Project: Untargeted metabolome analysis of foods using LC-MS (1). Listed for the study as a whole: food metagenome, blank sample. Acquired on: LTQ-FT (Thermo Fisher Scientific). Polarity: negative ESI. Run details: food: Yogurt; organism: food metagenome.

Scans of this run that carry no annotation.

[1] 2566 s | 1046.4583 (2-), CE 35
30-100%: 1024.7285
5-30%: 1015.6873, 982.1589, 960.1833, 1002.5322, 1028.7545, 973.2551, 938.2366
0-5%: 1025.6005, 1009.8091, 1031.7898, 1007.0732, 974.0133, 951.1840, 939.1371, 964.8302, 500.4465, 1016.5248, 945.5875, 1003.2051, 993.4722, 1006.3452, 1022.7974, 1548.6055

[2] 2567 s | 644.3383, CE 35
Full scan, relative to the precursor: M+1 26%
30-100%: 614.4514
5-30%: 626.3790
0-5%: 371.3641, 290.2024

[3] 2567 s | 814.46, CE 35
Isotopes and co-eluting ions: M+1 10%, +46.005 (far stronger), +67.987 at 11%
30-100%: 469.3292, 468.3276, 796.4415
5-30%: 795.3911, 470.2310, 797.4135, 340.2737, 682.4413, 471.3041, 472.4484, 583.2267, 567.4794, 324.1911, 566.2487, 451.3499, 584.3352, 323.2295, 638.3677, 487.3346
0-5%: 549.2397, 325.2944, 778.4492, 486.3636, 569.5148, 356.4122, 681.6207, 568.4192, 337.2770, 601.2468, 354.4277, 355.3434, 683.4230, 548.1733, 777.5287, 637.6495, 326.3566

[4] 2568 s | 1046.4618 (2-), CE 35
30-100%: 1024.5157, 1015.5682
5-30%: 982.0630, 960.0762, 1025.1414, 1009.7095, 1002.5402, 1028.6938, 1031.4629, 916.5547, 942.3257, 1592.5094, 1428.6117, 993.3534, 500.4818, 944.9873
0-5%: 938.2058, 951.0638, 824.4183, 987.4382, 1006.8074, 873.3717, 1029.7177, 1530.6610, 1091.3843, 1268.4434, 1593.7843, 1123.0310, 894.5469, 585.6148, 1548.6149, 979.1227, 1016.2258, 1003.1606, 1508.6382, 682.2296

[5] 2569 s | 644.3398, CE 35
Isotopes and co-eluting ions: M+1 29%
30-100%: 614.5114
5-30%: 626.4588
0-5%: 290.2516, 371.2645

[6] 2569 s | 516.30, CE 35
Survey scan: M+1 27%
30-100%: 486.3807
5-30%: 498.3815, 456.4204
0-5%: 468.3556, 355.2736

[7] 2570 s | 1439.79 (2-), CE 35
30-100%: 1951.8502, 1417.6104
5-30%: 1422.8029, 1421.8181, 1646.8633, 1812.4872, 1262.2700, 1969.6725, 1129.4526, 1096.9100, 1395.8167, 1377.0867, 1986.9113, 1418.5967, 971.2898, 1000.5652, 1253.0812, 1971.9285, 959.7979
0-5%: 1293.8965, 1872.7216, 1980.2203, 1698.4059, 1268.3273, 1005.2737, 1948.8854, 1945.3411, 1990.6174

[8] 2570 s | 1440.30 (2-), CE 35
30-100%: 1402.3015
5-30%: 1421.9711, 1273.8901, 1418.0782, 564.3134, 1397.7671, 1873.2286, 1071.7063, 1964.5598, 1873.9373, 1376.4110, 1944.5526, 1147.5337, 1423.3042, 807.5378, 1408.6058, 1124.8903, 1418.6787, 1814.3748, 1338.6296, 1952.0748, 1926.8157, 1934.4159, 1339.5010, 1070.4718, 1884.1139
0-5%: 1011.6189, 1903.1930, 1294.0891, 1850.3514, 1886.1215, 701.6606, 1986.5105, 1096.9622, 672.4409, 1968.8827

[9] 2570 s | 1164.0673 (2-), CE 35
30-100%: 1133.3274, 1098.9052, 1146.2677, 1124.3228
5-30%: 948.1019, 1089.7168, 1142.0038, 938.9878, 1142.6123, 882.6797, 939.7147, 1076.7524, 1067.7385, 1140.1379, 1125.1836, 1118.4532, 923.8859, 1027.6882
0-5%: 933.5699, 833.4817, 1115.5032, 1137.7897, 1147.2004, 1134.4678, 1019.2039, 1049.9325, 818.4043, 954.9548, 924.5520, 1953.8783, 873.8409, 1058.7853, 1044.0378

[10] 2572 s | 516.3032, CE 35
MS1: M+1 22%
30-100%: 486.3853
5-30%: 498.4518, 468.3477, 456.4603
0-5%: 355.3523, 316.3058

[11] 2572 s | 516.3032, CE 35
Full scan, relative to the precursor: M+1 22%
30-100%: 486.4014
5-30%: 487.3867, 498.3365, 456.4608
0-5%: 468.4095, 355.3273, 499.4470, 316.2704

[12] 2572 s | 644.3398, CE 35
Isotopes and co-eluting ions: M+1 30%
30-100%: 614.5239
5-30%: 626.3847
0-5%: 290.1328

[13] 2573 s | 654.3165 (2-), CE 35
30-100%: 639.6728, 637.1013, 630.6282, 623.5953, 621.8516, 645.5589
5-30%: 893.6052, 628.2057, 633.6442, 622.5125, 547.7112, 636.3906, 589.0027, 631.4324, 624.6313, 532.4318, 597.0540, 894.5591, 446.3742, 573.9255
0-5%: 981.1525, 555.0923, 526.7118, 566.9086, 582.4921, 546.7039, 487.5277, 646.5624, 963.6104, 474.9611, 367.1453, 628.9820, 851.6475, 482.2084, 607.9921, 327.1877

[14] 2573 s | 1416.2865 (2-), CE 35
30-100%: 1010.5493, 1401.4575, 1803.9529, 1395.4924
5-30%: 1011.4977, 1028.5238, 1785.8453, 1786.9025, 1804.9529, 1773.9207, 1202.8712, 1392.9519, 1104.7161, 1519.7850, 1029.5364, 1774.9943, 1376.7993, 1220.3381, 1489.7885, 799.5729, 1180.5184
0-5%: 1027.5999, 1387.3049, 1229.4695, 1045.5280, 1399.6600, 1046.6031, 1214.1936, 835.6880, 992.3799, 1092.8191, 1501.8683, 1259.8793, 896.5251, 1390.8859, 1520.9467

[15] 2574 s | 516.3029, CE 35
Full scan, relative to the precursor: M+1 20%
30-100%: 486.3713
5-30%: 498.3906, 456.4440, 468.3740
0-5%: 355.3629, 316.3314

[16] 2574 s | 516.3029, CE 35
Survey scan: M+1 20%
30-100%: 486.4039, 487.3510
5-30%: 498.3366, 456.4438
0-5%: 355.3107, 468.4001, 499.3963, 316.3016, 469.4611

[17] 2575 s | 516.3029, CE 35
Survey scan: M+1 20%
30-100%: 488.4106, 487.5192
5-30%: 500.3677, 486.5083, 499.4045, 458.5060
0-5%: 470.3577, 355.3076, 317.2556, 469.4308, 356.4095, 357.3536, 426.4542, 318.3260

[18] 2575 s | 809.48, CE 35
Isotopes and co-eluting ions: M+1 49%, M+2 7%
30-100%: 765.5235
5-30%: 721.4922

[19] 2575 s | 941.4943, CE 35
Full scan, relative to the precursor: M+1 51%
30-100%: 923.5224
5-30%: 468.3922, 924.5013, 906.5875
0-5%: 454.3214, 339.2057, 600.4195, 812.4841, 582.3650, 486.3750, 905.7311, 810.4617

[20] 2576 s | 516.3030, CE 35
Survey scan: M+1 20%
30-100%: 486.3970
5-30%: 487.3871, 498.3598, 456.4448
0-5%: 468.4005, 355.3091, 499.3840, 316.3538

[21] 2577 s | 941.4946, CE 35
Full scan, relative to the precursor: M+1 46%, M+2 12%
30-100%: 923.5322
5-30%: 468.3583, 924.5750
0-5%: 906.5085, 454.3752, 812.4841, 486.3713, 810.5004, 905.6519, 600.4013, 582.4236

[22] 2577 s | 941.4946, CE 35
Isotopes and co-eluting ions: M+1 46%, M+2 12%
30-100%: 923.5925, 924.5117
5-30%: 468.3811, 906.5190
0-5%: 925.5213, 454.3343, 812.6015, 907.4621, 600.3663, 905.5849, 469.4697, 583.3878, 582.4661, 339.2951, 810.4281

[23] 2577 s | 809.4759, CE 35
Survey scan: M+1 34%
30-100%: 765.4612
5-30%: 721.5256

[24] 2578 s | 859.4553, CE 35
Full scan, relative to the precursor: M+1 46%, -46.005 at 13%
30-100%: 728.4803, 437.2570
5-30%: 684.5988, 841.6737, 326.2637, 455.3364, 583.4561, 403.2452, 646.3655, 306.1575, 815.5528
0-5%: 787.4456, 566.2219, 293.2938, 275.1013, 797.7084, 548.2686, 324.3595, 566.8550

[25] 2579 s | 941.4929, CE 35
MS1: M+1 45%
30-100%: 923.4946
5-30%: 468.3670, 924.4916, 906.4710
0-5%: 454.2788, 812.5617, 810.4753, 582.4331, 600.3841, 486.3306, 905.4405, 339.2690

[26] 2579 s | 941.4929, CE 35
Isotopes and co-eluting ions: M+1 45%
30-100%: 923.5236, 924.5253
5-30%: 468.3635, 906.4866
0-5%: 454.3906, 925.4376, 469.4374, 600.4100, 907.5157, 810.4580, 812.5443, 582.3702, 486.3688

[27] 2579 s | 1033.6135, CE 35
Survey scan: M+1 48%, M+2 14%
30-100%: 1011.0911, 1016.6539, 905.0380, 1001.1616, 802.0110, 692.2745
5-30%: 1016.0535, 940.4453, 945.7375, 680.6445, 1011.8188, 509.1454, 967.0238, 939.4993, 989.6682
0-5%: 1002.6587, 978.9651, 425.0669

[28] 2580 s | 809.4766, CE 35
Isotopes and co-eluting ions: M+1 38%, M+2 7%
30-100%: 765.4460
5-30%: 721.5779

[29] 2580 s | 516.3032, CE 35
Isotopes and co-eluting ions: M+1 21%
30-100%: 488.3824
5-30%: 487.4179, 500.4661, 486.5067, 470.4216, 458.3692
0-5%: 499.4692, 357.2772

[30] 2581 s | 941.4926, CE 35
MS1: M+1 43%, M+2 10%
30-100%: 923.5115, 924.5044
5-30%: 468.3275, 906.5065
0-5%: 454.3199, 810.4371, 925.4296, 907.4847, 486.3519, 905.5284, 469.4272, 600.4521, 812.5502, 582.4580, 583.3636

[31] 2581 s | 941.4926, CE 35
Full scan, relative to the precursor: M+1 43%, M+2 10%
30-100%: 924.5450, 925.5011
5-30%: 469.3518, 468.3687, 907.5681
0-5%: 906.6498, 926.5471, 811.5178, 454.2710, 455.3079, 813.5756

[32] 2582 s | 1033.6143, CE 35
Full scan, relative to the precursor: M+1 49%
30-100%: 1011.1677, 1015.9639, 854.6785, 979.0465, 855.5887, 1003.6104, 891.9542, 1002.4685, 977.8398
5-30%: 986.8893, 998.1741, 942.9189, 994.5424, 749.6503, 788.9354, 869.9166, 774.3290, 1011.7719

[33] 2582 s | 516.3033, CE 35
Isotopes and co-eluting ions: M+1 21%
30-100%: 488.3707, 487.4110
5-30%: 500.3760, 458.4505, 470.4122, 486.4062
0-5%: 499.3572, 356.3555, 457.4377

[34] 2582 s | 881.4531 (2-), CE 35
30-100%: 866.5334, 857.5911
5-30%: 539.3149, 851.5251, 1223.6033, 863.6113, 867.1893, 1205.6321, 1193.5815, 1320.5822, 442.2662
0-5%: 1302.4974, 1290.4631, 815.6569, 819.5550, 852.2048, 509.3893, 522.3292, 828.6339, 424.3553, 800.7253, 813.4779, 1301.7091, 1224.8383, 521.3048

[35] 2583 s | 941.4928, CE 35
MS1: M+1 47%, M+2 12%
30-100%: 924.5352, 925.5463
5-30%: 469.3395, 468.4318, 907.5098, 926.5023
0-5%: 908.5970, 455.3740, 470.3991, 813.5683, 811.5060, 601.4719, 583.4105, 454.3038, 340.3126

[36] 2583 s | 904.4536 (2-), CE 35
30-100%: 873.3360, 860.5568, 830.0276, 887.1734, 889.7031, 884.5254, 403.5163
5-30%: 636.3483, 821.8485, 843.1360, 874.6481, 723.1032, 880.3168, 560.5721, 790.8256, 425.1094, 364.3977, 1307.6754, 539.5240, 824.8105, 726.5862, 875.8783, 640.5252, 518.4752, 856.6195, 1797.1010, 793.4449
0-5%: 830.7894, 1527.3014, 886.1301, 1647.3606

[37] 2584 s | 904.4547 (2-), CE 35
30-100%: 859.2828, 839.5810, 873.2983, 754.6326, 874.3296, 771.4152, 885.4952
5-30%: 337.2462, 858.6118, 829.4147, 517.1050, 739.5168, 714.5533, 856.8599, 894.0983, 670.1417, 859.8842, 540.4520, 548.5613, 840.7292, 396.2581, 565.5427, 363.3544, 677.3956, 696.6179
0-5%: 609.5289, 886.6891, 869.2296

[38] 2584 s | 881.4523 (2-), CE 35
30-100%: 866.7693, 857.7940
5-30%: 851.7737, 539.3557, 1223.5815, 863.7896, 1193.6266, 1206.5828, 1205.6318, 1224.6356, 1194.6917, 442.4304
0-5%: 540.3903, 1302.5648, 867.5837, 509.3483, 872.5196, 815.7748, 1320.5228, 813.7451, 521.3081, 424.3069, 1290.5333

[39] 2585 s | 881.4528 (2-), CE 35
30-100%: 866.5591, 857.5137
5-30%: 539.3328, 851.4761, 1223.5487, 1205.5627, 1193.6318, 863.4661, 442.4199, 1302.6750, 1320.6451
0-5%: 813.5751, 521.3486, 815.4788, 1301.8127, 1290.5839, 872.5935, 522.3027, 509.3387, 858.1717, 828.5434

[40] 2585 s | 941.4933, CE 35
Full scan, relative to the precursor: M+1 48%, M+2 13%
30-100%: 924.5467, 925.5323
5-30%: 468.2920, 469.2591
0-5%: 907.5367, 926.5294, 906.6639, 454.2930, 811.5663, 583.4337, 813.5097, 908.5002, 340.3909
